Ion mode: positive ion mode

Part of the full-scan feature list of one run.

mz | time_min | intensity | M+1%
243.647 | 6.72 | 7.4e3 | -
678.475 | 6.72 | 7.4e3 | 40
490.264 | 6.72 | 6.5e3 | -
648.433 | 6.73 | 6.4e3 | 38
245.635 | 6.73 | 1.4e4 | 28
474.293 | 6.73 | 1.3e4 | 30
447.220 | 6.73 | 6.8e3 | 24
474.298 | 6.74 | 1.4e4 | -
490.259 | 6.74 | 6.4e3 | -
538.346 | 6.74 | 5.5e3 | 21
634.450 | 6.74 | 1.0e4 | -
590.426 | 6.77 | 1.2e4 | -
604.411 | 6.77 | 5.7e3 | 36
142.977 | 6.78 | 1.9e4 | -
546.399 | 6.78 | 1.0e4 | 33
536.370 | 6.79 | 3.4e4 | -
167.013 | 6.79 | 7.7e3 | -
184.003 | 6.79 | 7.4e3 | -
512.309 | 6.79 | 6.0e3 | -
502.372 | 6.80 | 6.2e3 | 34
128.019 | 6.80 | 6.1e3 | -
217.104 | 6.80 | 5.8e3 | -
255.945 | 6.80 | 5.7e3 | -
287.666 | 6.80 | 6.7e3 | -
507.328 | 6.80 | 6.0e3 | -
225.911 | 6.81 | 9.4e3 | -
644.375 | 6.81 | 7.9e3 | 31
110.008 | 6.81 | 1.2e4 | -
143.996 | 6.81 | 1.1e4 | -
360.361 | 6.82 | 8.9e3 | 27
399.770 | 6.82 | 5.5e3 | -
239.966 | 6.82 | 5.3e3 | -
419.274 | 6.83 | 6.3e3 | 24
115.963 | 6.83 | 8.5e3 | -
428.584 | 6.84 | 3.0e4 | 7
474.297 | 6.84 | 1.8e4 | 20
450.357 | 6.85 | 1.6e4 | 26
245.635 | 6.85 | 1.4e4 | 26
447.219 | 6.85 | 7.4e3 | -
452.530 | 6.85 | 6.0e3 | -
574.392 | 6.85 | 5.8e3 | 34
574.386 | 6.86 | 5.9e3 | 34
477.229 | 6.87 | 1.8e4 | -
285.241 | 6.88 | 3.1e4 | -
520.274 | 6.88 | 2.3e4 | 22
476.371 | 6.88 | 1.7e4 | -
482.546 | 6.88 | 1.4e4 | -
780.543 | 6.88 | 6.6e3 | 44
454.605 | 6.88 | 1.8e4 | -
261.137 | 6.88 | 1.2e4 | -
387.204 | 6.88 | 1.1e4 | -
353.268 | 6.89 | 2.2e4 | -
375.250 | 6.89 | 1.9e4 | 22
437.218 | 6.89 | 7.6e3 | -
184.073 | 6.90 | 8.1e3 | -
354.279 | 6.90 | 7.2e3 | -
104.107 | 6.90 | 3.0e4 | 6
281.666 | 6.90 | 2.9e4 | -
608.324 | 6.90 | 7.9e3 | 33
312.365 | 6.90 | 7.2e3 | -
524.602 | 6.90 | 6.5e3 | -
281.662 | 6.91 | 2.8e4 | -
608.319 | 6.91 | 7.2e3 | 36
134.117 | 6.91 | 5.4e3 | -
400.379 | 6.92 | 1.1e4 | 32
225.911 | 6.92 | 1.1e4 | -
217.104 | 6.94 | 6.5e3 | -
361.232 | 6.94 | 1.4e4 | -
184.002 | 6.94 | 6.9e3 | -
125.084 | 6.95 | 7.7e3 | -
478.328 | 6.96 | 2.7e4 | 22
343.287 | 6.96 | 6.1e3 | -
399.769 | 6.96 | 5.5e3 | -
428.332 | 6.96 | 5.3e3 | -
480.405 | 6.97 | 3.0e4 | 26
309.202 | 6.97 | 8.0e3 | -
156.048 | 6.98 | 6.2e3 | -
508.339 | 6.98 | 1.3e4 | 26
367.321 | 6.98 | 7.9e3 | -
471.157 | 6.98 | 7.1e3 | -
455.182 | 6.98 | 5.9e3 | -
171.105 | 6.99 | 3.4e4 | 19
191.617 | 6.99 | 2.4e4 | 25
180.110 | 6.99 | 1.4e4 | 21
404.194 | 6.99 | 1.3e4 | -
211.205 | 6.99 | 1.0e4 | -
322.230 | 6.99 | 2.9e4 | 40
325.234 | 6.99 | 1.3e4 | -
285.418 | 6.99 | 9.4e3 | -
286.245 | 7.00 | 3.8e4 | -
780.548 | 7.00 | 2.3e4 | 39
808.582 | 7.00 | 1.5e4 | 44
541.335 | 7.00 | 1.4e4 | -
448.289 | 7.00 | 1.4e4 | -
572.369 | 7.00 | 1.2e4 | -
804.548 | 7.00 | 1.1e4 | 46
828.542 | 7.00 | 8.2e3 | 41
588.256 | 7.00 | 7.3e3 | 33
430.736 | 7.00 | 6.6e3 | -
822.515 | 7.00 | 1.8e4 | -
403.773 | 7.00 | 1.5e4 | 32
779.472 | 7.00 | 8.3e3 | -
625.392 | 7.00 | 6.6e3 | 33
671.393 | 7.00 | 6.5e3 | 76
583.265 | 7.00 | 6.4e3 | 28
420.746 | 7.00 | 6.4e3 | -
403.229 | 7.00 | 6.1e3 | -
338.340 | 7.01 | 1.1e4 | -
269.643 | 7.02 | 2.7e4 | -
566.275 | 7.02 | 2.1e4 | 27
550.387 | 7.02 | 1.8e4 | 31
290.141 | 7.02 | 1.1e4 | -
529.257 | 7.02 | 1.0e4 | 49
512.282 | 7.02 | 9.1e3 | 68
270.141 | 7.02 | 6.9e3 | -
484.003 | 7.02 | 2.8e4 | -
985.609 | 7.02 | 2.6e4 | 56
760.926 | 7.02 | 1.6e4 | 37
940.531 | 7.02 | 8.5e3 | 44
958.537 | 7.02 | 8.1e3 | 48
252.649 | 7.02 | 7.7e3 | -
752.939 | 7.02 | 5.8e3 | 82
464.531 | 7.03 | 3.6e4 | 5
421.271 | 7.03 | 1.7e4 | -
518.253 | 7.03 | 1.5e4 | 21
485.157 | 7.03 | 7.7e3 | -
459.218 | 7.03 | 7.4e3 | -
271.984 | 7.03 | 7.2e3 | -
756.549 | 7.03 | 6.1e3 | 34
787.605 | 7.03 | 6.0e3 | -
503.293 | 7.03 | 5.5e3 | -
291.139 | 7.03 | 5.4e3 | -
424.770 | 7.03 | 1.8e4 | 13
273.163 | 7.03 | 1.8e4 | -
432.784 | 7.03 | 1.7e4 | 47
500.243 | 7.03 | 1.3e4 | -
443.251 | 7.03 | 6.4e3 | -
311.258 | 7.04 | 1.9e4 | 23
530.258 | 7.04 | 6.4e3 | -
273.670 | 7.04 | 1.1e4 | 19
237.219 | 7.04 | 9.7e3 | -
442.388 | 7.04 | 7.8e3 | 28
500.800 | 7.04 | 5.4e3 | -
526.042 | 7.05 | 3.5e4 | -
514.332 | 7.05 | 2.0e4 | 71
184.072 | 7.05 | 1.4e4 | -
531.308 | 7.05 | 1.2e4 | 55
445.795 | 7.05 | 1.2e4 | 45
781.951 | 7.05 | 7.3e3 | 86
530.377 | 7.05 | 1.1e4 | -
526.178 | 7.05 | 9.5e3 | -
627.469 | 7.06 | 1.1e4 | -
541.293 | 7.06 | 9.3e3 | 47
546.774 | 7.06 | 2.2e4 | -
290.664 | 7.06 | 2.2e4 | -
646.278 | 7.06 | 1.8e4 | 47
625.312 | 7.06 | 1.0e4 | -
294.186 | 7.06 | 9.2e3 | 46
626.303 | 7.06 | 6.3e3 | -
631.328 | 7.07 | 2.3e4 | 24
323.640 | 7.07 | 9.7e3 | 32
592.349 | 7.07 | 7.4e3 | 40
552.331 | 7.07 | 6.6e3 | 49
535.354 | 7.07 | 5.8e3 | 98
735.418 | 7.07 | 9.2e3 | 41
600.401 | 7.07 | 6.6e3 | 34
614.331 | 7.07 | 5.3e3 | -
468.402 | 7.08 | 5.3e3 | 35
214.916 | 7.09 | 7.8e3 | -
371.264 | 7.10 | 9.8e3 | -
478.331 | 7.10 | 5.4e3 | 25
167.012 | 7.10 | 5.3e3 | -
225.911 | 7.10 | 7.5e3 | -
503.244 | 7.11 | 9.1e3 | -
273.650 | 7.11 | 1.5e4 | -
367.320 | 7.12 | 1.9e4 | 28
490.330 | 7.13 | 2.1e4 | 22
508.567 | 7.13 | 1.6e4 | -
445.796 | 7.13 | 1.0e4 | 47
424.767 | 7.13 | 7.4e3 | -
424.772 | 7.13 | 7.0e3 | -
221.120 | 7.14 | 2.5e4 | 26
437.779 | 7.14 | 1.7e4 | 45
385.252 | 7.14 | 2.5e4 | 48
238.222 | 7.14 | 2.0e4 | -
255.232 | 7.14 | 1.8e4 | -
197.172 | 7.14 | 1.7e4 | -
340.253 | 7.14 | 1.5e4 | 55
367.208 | 7.14 | 1.5e4 | 23
487.237 | 7.14 | 1.4e4 | -
204.626 | 7.14 | 1.2e4 | 28
135.116 | 7.14 | 5.7e3 | -
397.243 | 7.15 | 2.3e4 | 29
294.670 | 7.15 | 2.1e4 | 35
430.209 | 7.15 | 1.8e4 | 19
458.799 | 7.15 | 1.6e4 | 53
293.178 | 7.15 | 1.5e4 | -
550.623 | 7.15 | 1.5e4 | -
512.373 | 7.15 | 1.2e4 | 70
193.118 | 7.15 | 1.2e4 | 25
